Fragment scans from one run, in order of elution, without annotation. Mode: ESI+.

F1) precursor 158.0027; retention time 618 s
strong (>30%): 97.0080 106.9922 125.0026
medium (5-30%): 78.9977 120.0239 130.0082 141.0180 148.0181
weak (<5%): 52.0027 53.0394 55.9351 57.0707 66.0294 74.9382 77.0580 95.0861 117.9595 130.0651 133.0307 135.9696 154.8887 158.0027

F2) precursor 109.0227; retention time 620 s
strong (>30%): 67.0548 68.0502 70.9426 71.9409 72.9379 73.1030 87.0043

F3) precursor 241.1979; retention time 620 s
strong (>30%): 75.0267 93.0371
medium (5-30%): 116.0528 241.1982
weak (<5%): 55.0551 57.0706 67.0548 115.0578 192.7915 200.2012 213.1689

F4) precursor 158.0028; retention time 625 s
strong (>30%): 97.0081 106.9923 125.0026
medium (5-30%): 55.9351 78.9977 120.0239 130.0079 141.0184 148.0186
weak (<5%): 52.0683 56.0502 58.0659 69.0708 80.8935 112.0756

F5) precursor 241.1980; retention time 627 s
strong (>30%): 75.0267 93.0371
medium (5-30%): 116.0529 200.2010 241.1979
weak (<5%): 55.0551 57.0708 67.0550 69.0706 115.0576 136.1160 142.8962 153.1537 201.0840

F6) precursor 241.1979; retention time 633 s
strong (>30%): 75.0267 93.0371
medium (5-30%): 57.0707 116.0529 200.2007 241.1977
weak (<5%): 55.0550 59.0321 62.9904 67.0550 69.0706 71.0862 74.0611 87.1003 88.0761 102.0921 115.0579 124.9997 127.8966 174.1884

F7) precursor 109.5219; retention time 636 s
strong (>30%): 55.9859 72.9378 81.1054

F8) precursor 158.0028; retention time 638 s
strong (>30%): 97.0080 106.9922 125.0026
medium (5-30%): 55.9351 78.9975 120.0238 130.0080 141.0186 148.0188
weak (<5%): 56.0412 68.8813 76.9335 117.9595 131.0532 145.1629

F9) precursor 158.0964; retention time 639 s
strong (>30%): 97.0081 125.0026 158.0963
medium (5-30%): 78.9976 106.9922 120.0235 130.0079 141.0181 148.0182
weak (<5%): 55.9351 58.0659 74.9381 76.9335 95.0494 95.0858 112.0759 117.9596 131.0815

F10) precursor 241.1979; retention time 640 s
strong (>30%): 75.0267 93.0371
medium (5-30%): 57.0705 116.0528 200.2005 241.1978
weak (<5%): 55.0551 62.9904 93.0704 95.0859 115.0577 121.9516 162.9891 213.1658

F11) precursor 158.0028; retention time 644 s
strong (>30%): 97.0081 106.9924 125.0027
medium (5-30%): 55.9352 78.9975 120.0238 130.0079 141.0183 148.0186
weak (<5%): 56.0505 58.0659 74.9380 95.0860 112.1123

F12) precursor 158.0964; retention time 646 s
strong (>30%): 125.0027 158.0964
medium (5-30%): 78.9977 97.0081 106.9923 130.0082 141.0179 148.0184
weak (<5%): 55.9351 57.0706 76.9336 79.0017 93.0109 95.0858 117.9597 120.0238 135.9700

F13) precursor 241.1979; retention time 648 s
strong (>30%): 75.0267 93.0371
medium (5-30%): 115.0576 116.0529 200.2009 241.1976
weak (<5%): 57.0707 62.9905 69.0708 81.0702 90.9256 111.0482 129.0727

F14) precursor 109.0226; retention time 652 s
strong (>30%): 67.0551 68.0501 87.0046

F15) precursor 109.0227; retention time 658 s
strong (>30%): 59.9022 67.0549 68.0500 72.9378 86.0071 87.0046

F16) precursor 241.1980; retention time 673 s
strong (>30%): 75.0267 93.0371 241.1979
medium (5-30%): 115.0578 116.0529 200.2003
weak (<5%): 55.0551 57.0706 69.0704 77.0426 89.0791 95.0165 95.0859 213.1660

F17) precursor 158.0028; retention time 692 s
strong (>30%): 97.0080 106.9923 125.0027
medium (5-30%): 55.9353 58.0661 78.9977 117.9594 120.0237 130.0078 141.0180 148.0185
weak (<5%): 70.0660 86.0971 95.0494 102.0920 112.0764 112.1126 113.0240 151.9612 158.0023

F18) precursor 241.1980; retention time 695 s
strong (>30%): 75.0267 93.0371 241.1977
medium (5-30%): 115.0575 116.0528 200.2009
weak (<5%): 55.0551 57.0707 62.9904 81.0705 111.0475

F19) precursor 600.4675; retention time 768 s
strong (>30%): 57.0707 71.0862 89.0602 600.4658
medium (5-30%): 55.0550 73.0655 85.1019 87.0447 133.0859 184.0733 583.4459
weak (<5%): 53.0033 65.9797 99.1175 104.1071 117.0911 130.0857 193.1883 461.8700

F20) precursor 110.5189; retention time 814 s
strong (>30%): 72.9378 87.0046
medium (5-30%): 55.9352 77.9994 90.9482 96.0098 99.0147 108.9588
weak (<5%): 55.0551 71.9299 83.0610 88.0050 96.9615 97.0099 99.9486 107.9509

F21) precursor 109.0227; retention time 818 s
strong (>30%): 68.0500 72.9379 87.0048

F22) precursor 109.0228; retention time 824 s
strong (>30%): 55.0836 68.0501 72.9380 89.0957

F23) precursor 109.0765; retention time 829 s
strong (>30%): 109.0764
medium (5-30%): 68.0501
weak (<5%): 72.9379 80.9563 103.9963 105.1014

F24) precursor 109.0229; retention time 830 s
strong (>30%): 68.0501 72.9377 79.0828

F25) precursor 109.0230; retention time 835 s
strong (>30%): 68.0502 70.9430 102.8718 103.1161

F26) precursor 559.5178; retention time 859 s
strong (>30%): 559.5178
weak (<5%): 109.9695 236.9016

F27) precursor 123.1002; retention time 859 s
strong (>30%): 123.1004
weak (<5%): 80.0585 82.0658 83.0612

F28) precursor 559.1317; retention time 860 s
strong (>30%): 559.1318
weak (<5%): 55.0552 77.0383 81.0706 93.0709 95.0860 148.0828 307.8650 405.7455

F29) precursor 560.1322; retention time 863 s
strong (>30%): 560.1332
weak (<5%): 56.9769 66.0556 67.0551 69.0515 187.1026 380.2800 410.8257

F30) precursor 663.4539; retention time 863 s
strong (>30%): 57.0708 327.0785 383.1411 439.2041 495.2666 663.4545
medium (5-30%): 251.0474 551.3299 607.3891
weak (<5%): 52.0019 53.0032 58.0092 91.0550 147.1172 191.0978 327.1159 439.1431 495.2075

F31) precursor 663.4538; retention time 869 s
strong (>30%): 57.0708 327.0785 439.2038 495.2664 663.4540
medium (5-30%): 251.0471 383.1408 607.3923
weak (<5%): 91.0549 105.0700 146.9494 147.1171 238.1348 307.1075 308.7994 386.7592 458.7508 551.3295 637.6979

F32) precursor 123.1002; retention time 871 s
strong (>30%): 123.1003
weak (<5%): 80.0582 82.0532 82.0662 82.0739 83.0611

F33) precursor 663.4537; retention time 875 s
strong (>30%): 57.0708 327.0783 383.1407 439.2036 495.2663 663.4532
medium (5-30%): 91.0550 147.1171 251.0475 551.3276 607.3933
weak (<5%): 60.9692 119.0858 131.8450 139.1701 294.1495 357.1173 386.3050 439.1539 646.0040

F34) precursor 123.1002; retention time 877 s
strong (>30%): 123.1003
weak (<5%): 79.0550 82.0533 82.0659 82.0737 83.0611

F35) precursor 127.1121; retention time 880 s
strong (>30%): 57.0344
medium (5-30%): 127.1121

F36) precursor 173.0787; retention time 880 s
strong (>30%): 173.0789
medium (5-30%): 58.0659 86.0974 90.9773 100.1128 118.0663 128.1438 132.0812 145.0978
weak (<5%): 55.0552 56.0505 72.0027 74.9805 82.0231 125.9193

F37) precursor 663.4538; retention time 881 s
strong (>30%): 57.0708 327.0784 383.1409 439.2037 495.2664 663.4540
medium (5-30%): 251.0468 551.3300 607.3907
weak (<5%): 55.0042 61.0538 68.8991 91.0551 107.8758 147.1174 297.1831 307.1132 439.1545 600.4192

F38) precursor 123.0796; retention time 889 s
strong (>30%): 66.2007 69.1084 83.0611 89.6298 119.6106

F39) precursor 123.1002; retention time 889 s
strong (>30%): 123.1003
weak (<5%): 80.0583 82.0535 82.0660 83.0611

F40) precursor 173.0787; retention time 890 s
strong (>30%): 173.0787
medium (5-30%): 51.8983 56.0503 58.0660 86.0971 90.9772 102.0554 118.0654 132.0810 145.0976

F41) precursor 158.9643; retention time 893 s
strong (>30%): 90.9773
medium (5-30%): 72.0452
weak (<5%): 72.0815 105.8818 114.0553 149.0224

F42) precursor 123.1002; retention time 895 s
strong (>30%): 123.1003
weak (<5%): 80.0583 82.0533 82.0658 83.0611

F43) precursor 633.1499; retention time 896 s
strong (>30%): 633.1501
medium (5-30%): 614.7535
weak (<5%): 175.9926 211.9795 287.8454

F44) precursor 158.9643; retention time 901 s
strong (>30%): 90.9774
medium (5-30%): 72.0452 72.0818
weak (<5%): 58.0662 114.0556 148.8213

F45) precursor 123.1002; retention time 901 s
strong (>30%): 123.1003
medium (5-30%): 82.0533
weak (<5%): 80.0585 83.0611

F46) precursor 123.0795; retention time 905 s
strong (>30%): 82.0533
medium (5-30%): 83.0611
weak (<5%): 83.0569

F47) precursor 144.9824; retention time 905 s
strong (>30%): 62.9299 121.9665
medium (5-30%): 103.9560 144.9824
weak (<5%): 80.9405

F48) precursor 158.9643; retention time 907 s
strong (>30%): 90.9773
medium (5-30%): 72.0453
weak (<5%): 57.0708 58.0659 72.0815 107.8487 114.0553 116.0420 117.9602 121.9050 131.0816

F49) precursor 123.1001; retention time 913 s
strong (>30%): 82.0533 123.1002
weak (<5%): 68.9818 83.0611 108.0765

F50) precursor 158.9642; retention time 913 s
strong (>30%): 90.9773
medium (5-30%): 72.0451
weak (<5%): 56.0503 57.0706 58.0660 69.8834 72.0814 80.9122 131.0824

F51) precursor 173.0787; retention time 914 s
strong (>30%): 173.0787
medium (5-30%): 58.0660 86.0973 90.9773 102.0550 132.0812

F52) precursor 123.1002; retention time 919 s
strong (>30%): 123.1003
weak (<5%): 82.0533 82.0658 83.0611 108.0770

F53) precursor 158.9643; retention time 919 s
strong (>30%): 90.9773
weak (<5%): 58.0659 72.0450 72.0816 114.0557

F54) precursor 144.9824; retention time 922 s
strong (>30%): 62.9299 121.9665
medium (5-30%): 68.9597 103.9562 144.9823
weak (<5%): 64.0148 102.0197

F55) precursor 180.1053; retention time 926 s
strong (>30%): 60.0817 96.9958 180.1053
medium (5-30%): 116.9726 120.0115 139.9880
weak (<5%): 54.9568 57.9356 78.9856 90.0369 113.9642 115.0058 148.9627

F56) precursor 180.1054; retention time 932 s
strong (>30%): 60.0817 116.9724 139.9881 180.1053
medium (5-30%): 57.9357 96.9958 98.9621 120.0115
weak (<5%): 58.0663 68.9839 72.9378 78.9856 111.9689 113.9641 115.0064 131.9745 142.0543 148.9620 155.9748 156.9752 171.9780

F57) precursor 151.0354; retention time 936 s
strong (>30%): 88.0049 97.0101 111.0207 115.9645 133.9749
medium (5-30%): 78.9995 87.0046 100.0249 112.9672 113.9641 116.9724 128.0195 138.9802 139.9879
weak (<5%): 57.9357 98.0141 98.9617 105.0038 110.0204 120.0259 131.9744 151.0354

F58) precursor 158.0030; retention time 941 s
strong (>30%): 55.9353 97.0082 106.9924 125.0028
medium (5-30%): 72.9379 76.9339 78.9978 117.9599 120.0241 128.9512 130.0081 148.0185 158.0030
weak (<5%): 74.9383 90.9482 112.1126 115.9645 135.9455 135.9706 141.0185 146.9615 153.9563

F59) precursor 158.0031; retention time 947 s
strong (>30%): 55.9353 97.0082 106.9925 125.0029
medium (5-30%): 72.9379 78.9977 117.9602 120.0241 128.9511 130.0083 135.9458 146.9611 148.0188
weak (<5%): 76.9336 88.9690 90.9483 107.9510 112.1124 135.9705 141.0186 153.9560 158.0032

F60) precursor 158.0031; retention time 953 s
strong (>30%): 55.9353 97.0082 106.9925 125.0028
medium (5-30%): 72.9380 78.9978 90.9486 120.0241 128.9511 130.0085 135.9455 146.9615 148.0187 153.9561
weak (<5%): 70.9587 71.9300 88.9690 107.9509 117.9599 125.9616 141.0183 158.0031

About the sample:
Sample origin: Mus musculus domesticus
Mass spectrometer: Q Exactive
Study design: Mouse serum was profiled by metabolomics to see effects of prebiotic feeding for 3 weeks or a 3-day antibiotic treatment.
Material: serum
Dataset: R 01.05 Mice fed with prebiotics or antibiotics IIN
